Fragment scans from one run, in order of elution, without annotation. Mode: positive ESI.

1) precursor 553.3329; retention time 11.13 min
strong (>30%): 497.278
medium (5-30%): 158.964 196.212 210.916 235.050 294.934 305.165 327.360 352.823 359.180 441.219 442.220 464.502 498.282 540.785 550.632 551.345 551.635
weak (<5%): 200.859 312.302 352.901 385.152 481.577 488.243 497.184 497.379 500.847 550.586

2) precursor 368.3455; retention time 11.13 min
strong (>30%): 282.319 326.340 368.350
medium (5-30%): 144.105 252.891 283.314 297.331 298.991 308.330 309.328 314.338 324.332 327.352

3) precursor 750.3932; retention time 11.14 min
strong (>30%): 226.953 709.381 710.391 711.381 712.379
medium (5-30%): 242.923 300.121 306.891 312.886 324.181 332.130 353.081 358.178 369.004 374.249 379.937 388.857 422.251 447.896 460.320 489.215 494.560 693.342 694.375 695.366 713.385 747.853 750.398

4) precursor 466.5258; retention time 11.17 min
strong (>30%): 128.952 158.966 159.042 226.948 250.132 255.070 258.722 264.937 268.190 297.071 324.031 329.236 390.347 399.204 425.354 461.689 463.299 463.783 464.295 464.509

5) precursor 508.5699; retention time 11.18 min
strong (>30%): 226.951 234.043 318.008 319.010 320.005 371.165 468.183 469.330 470.331 505.530 506.562
medium (5-30%): 158.962 172.114 210.064 254.285 262.896 299.997 301.991 328.005 330.006 373.018 437.244 439.155 441.296 445.665 470.185 506.179 506.237

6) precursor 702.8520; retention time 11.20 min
strong (>30%): 226.951 430.917
medium (5-30%): 158.966 227.955 294.938 294.968 362.927 363.267 431.910 469.335 473.328 498.900 500.913 566.886 567.901 634.872 669.463 669.966 670.476
weak (<5%): 90.982 291.210 363.931 636.378 665.897 669.506 670.963 690.886 699.492

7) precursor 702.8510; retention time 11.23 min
strong (>30%): 226.951 430.914
medium (5-30%): 158.965 227.953 294.938 362.925 431.918 498.902 566.892 567.895 634.883 669.458 669.953 699.985
weak (<5%): 90.978 218.918 223.071 229.093 296.014 355.811 369.940 403.320 432.915 471.332 670.467 677.102 698.979 699.486

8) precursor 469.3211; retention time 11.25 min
strong (>30%): 469.326
medium (5-30%): 466.530 467.535
weak (<5%): 129.055 144.138 156.131 170.902 200.946 200.969 248.280 252.876 266.873 268.843 329.169 346.424 352.814 363.901 371.120 389.301 420.762 433.264 439.446 466.318 466.813 467.100 467.274 467.315 467.341

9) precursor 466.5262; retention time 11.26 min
strong (>30%): 362.930 466.533
medium (5-30%): 144.190 158.969 226.951 242.286 259.008 261.912 285.817 328.919 390.175 397.120 431.203 463.826 464.306 464.517

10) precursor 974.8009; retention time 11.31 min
strong (>30%): 226.950 362.925 494.565
medium (5-30%): 113.030 153.075 180.082 283.967 294.937 308.889 344.203 358.218 360.235 374.036 393.229 430.911 495.572 566.888 567.908 574.234 634.869 702.866 703.859 709.379 770.848 838.844 862.425 872.470 906.840

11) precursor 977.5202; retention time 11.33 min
strong (>30%): 226.952 358.219 362.927 430.910 494.562
medium (5-30%): 85.028 113.027 154.080 180.091 181.090 247.127 265.174 286.156 310.919 346.187 360.229 376.896 439.155 483.944 495.562 496.559 634.879 702.868 704.871 838.830 872.474 873.453 974.810

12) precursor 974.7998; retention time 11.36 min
strong (>30%): 226.950 362.923 430.909 494.561
medium (5-30%): 46.056 149.004 181.092 269.956 294.932 358.217 359.212 440.229 454.490 463.885 493.114 495.562 498.895 566.883 610.181 634.871 675.525 702.861 770.826 791.380 838.834 839.825 872.459 974.810

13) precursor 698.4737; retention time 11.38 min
strong (>30%): 226.949 698.481
medium (5-30%): 158.966 294.936 311.290 342.671 362.924 430.911 498.894 566.885 634.869 696.497
weak (<5%): 90.977 116.052 175.127 216.922 219.053 226.991 242.931 283.215 299.161 379.132 555.440 567.878 607.722 696.009 696.087 696.651

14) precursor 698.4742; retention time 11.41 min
strong (>30%): 158.963 226.952 362.929 430.911
medium (5-30%): 171.981 232.199 265.156 271.133 311.287 312.295 324.883 374.894 381.314 423.179 431.912 445.891 498.904 513.971 522.148 538.597 566.886 593.375 630.781 630.856 634.869 695.999 696.493 696.719

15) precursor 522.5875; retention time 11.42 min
strong (>30%): 522.594
medium (5-30%): 480.515 481.344 481.510 519.586 520.580
weak (<5%): 218.923 227.183 252.870 270.284 270.312 320.852 334.385 346.277 362.744 385.171 385.222 392.206 453.165 458.314 460.725 463.193 478.554 479.285 484.366 502.356 520.345 520.819

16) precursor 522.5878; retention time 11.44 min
strong (>30%): 388.850 480.515 519.311 520.573
medium (5-30%): 142.942 147.121 156.988 175.144 184.888 186.878 240.266 250.878 283.120 301.011 312.338 344.710 348.868 363.216 383.141 385.176 386.988 430.922 484.368 485.349 488.327 519.511 519.576 520.427

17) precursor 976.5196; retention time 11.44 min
strong (>30%): 226.952 362.926 430.915 494.568 702.867
medium (5-30%): 105.070 158.962 161.028 213.162 227.957 254.291 294.939 354.245 360.240 361.235 370.190 374.204 376.176 495.567 496.573 502.483 566.887 634.862 681.805 703.863 838.837 840.461 872.477

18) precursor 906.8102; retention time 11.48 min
strong (>30%): 226.951 430.915
medium (5-30%): 130.109 146.119 158.965 227.966 243.947 266.087 268.087 284.279 294.938 362.924 364.943 367.877 465.226 480.546 498.893 507.388 543.240 566.888 634.869 636.881 702.868 711.310 725.917 770.841 771.845 819.689

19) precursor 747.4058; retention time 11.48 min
strong (>30%): 444.187 445.192 446.192 709.377
medium (5-30%): 140.056 158.959 168.084 226.952 227.003 227.950 258.116 268.988 313.291 315.104 430.913 447.192 472.911 499.903 525.880 693.345 702.859 710.382 711.375 716.948 728.638 743.839 744.839 745.659

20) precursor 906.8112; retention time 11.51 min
strong (>30%): 226.951 362.925 634.873
medium (5-30%): 68.912 158.965 159.971 209.089 220.085 228.968 294.945 405.228 430.914 455.323 459.196 498.906 499.411 516.245 536.869 566.881 591.262 635.886 702.854 770.849 771.372 771.853 872.857 902.843 903.507

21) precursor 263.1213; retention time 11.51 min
strong (>30%): 261.130 263.124
medium (5-30%): 128.078 144.819 185.075 228.261 242.872 261.187

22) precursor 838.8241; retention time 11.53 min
strong (>30%): 226.952 430.915 498.904 566.887 634.876 702.863
medium (5-30%): 158.965 227.954 268.965 294.934 355.125 361.266 362.926 400.194 431.914 459.322 499.909 540.929 567.890 568.890 635.871 640.294 667.800 703.877 722.374 770.843 771.859 816.242

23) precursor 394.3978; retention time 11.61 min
strong (>30%): 394.402
medium (5-30%): 86.080 178.066 184.169 221.078 226.224 226.950 308.251 329.244 335.255 352.260 352.817 357.165 370.816 392.308

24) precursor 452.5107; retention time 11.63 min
strong (>30%): 452.516
medium (5-30%): 158.076 158.969 187.041 256.311 320.851 387.035 413.271
weak (<5%): 188.046 190.903 226.253 226.952 228.260 229.260 247.083 270.974 281.319 294.945 315.290 319.018 350.335 383.302 385.233 387.764 430.897 434.320 449.415 450.266

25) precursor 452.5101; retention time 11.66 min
strong (>30%): 226.953 228.279 242.282 258.282 261.022 320.877 387.130 413.267 418.361 449.380 450.030 450.296

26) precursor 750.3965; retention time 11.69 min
strong (>30%): 226.954 709.383 710.387 711.384 712.390
medium (5-30%): 140.962 159.077 210.093 227.959 249.183 302.152 427.298 447.907 456.831 497.318 502.864 512.820 545.243 566.887 641.164 650.424 713.388 720.456 746.684 746.863 747.478 747.859 748.856

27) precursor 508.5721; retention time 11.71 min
strong (>30%): 186.904 226.953 284.297 371.168 467.507 469.333 505.332 505.538 506.530
medium (5-30%): 158.965 256.267 256.312 270.318 271.007 306.887 373.195 373.824 374.220 389.759 413.255 430.916 441.293 466.491 473.015 487.723 498.741 505.802 506.564

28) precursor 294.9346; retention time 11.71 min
strong (>30%): 158.965 226.953
medium (5-30%): 125.997 159.963 160.137 189.079 208.097 228.895 250.883 292.252 293.247
weak (<5%): 90.978 224.989 226.813 254.013 293.139 293.175

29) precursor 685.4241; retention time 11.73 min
strong (>30%): 158.962 219.906 226.952 335.188 343.130 360.237 362.922 376.296 430.921 471.477 500.919 523.611 566.895 601.643 612.721 683.432 683.445 683.518 683.565
medium (5-30%): 129.993 148.957 218.124 218.271 235.979 301.221 452.871 554.366 683.615

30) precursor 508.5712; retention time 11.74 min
strong (>30%): 508.577
medium (5-30%): 102.092 158.967 170.844 226.249 226.953 244.947 249.110 256.267 256.958 278.797 284.290 285.311 301.212 326.015 338.955 371.157 453.773 461.214 465.511 466.506 471.365 473.411 505.508 506.269 506.529 506.564

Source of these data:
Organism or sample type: Cyanobacteria
Instrument: maXis
Preparation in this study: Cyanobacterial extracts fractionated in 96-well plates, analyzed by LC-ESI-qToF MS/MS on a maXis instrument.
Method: LC-ESI-qToF MS/MS, maXis
Project: Cyanobacteria
MassIVE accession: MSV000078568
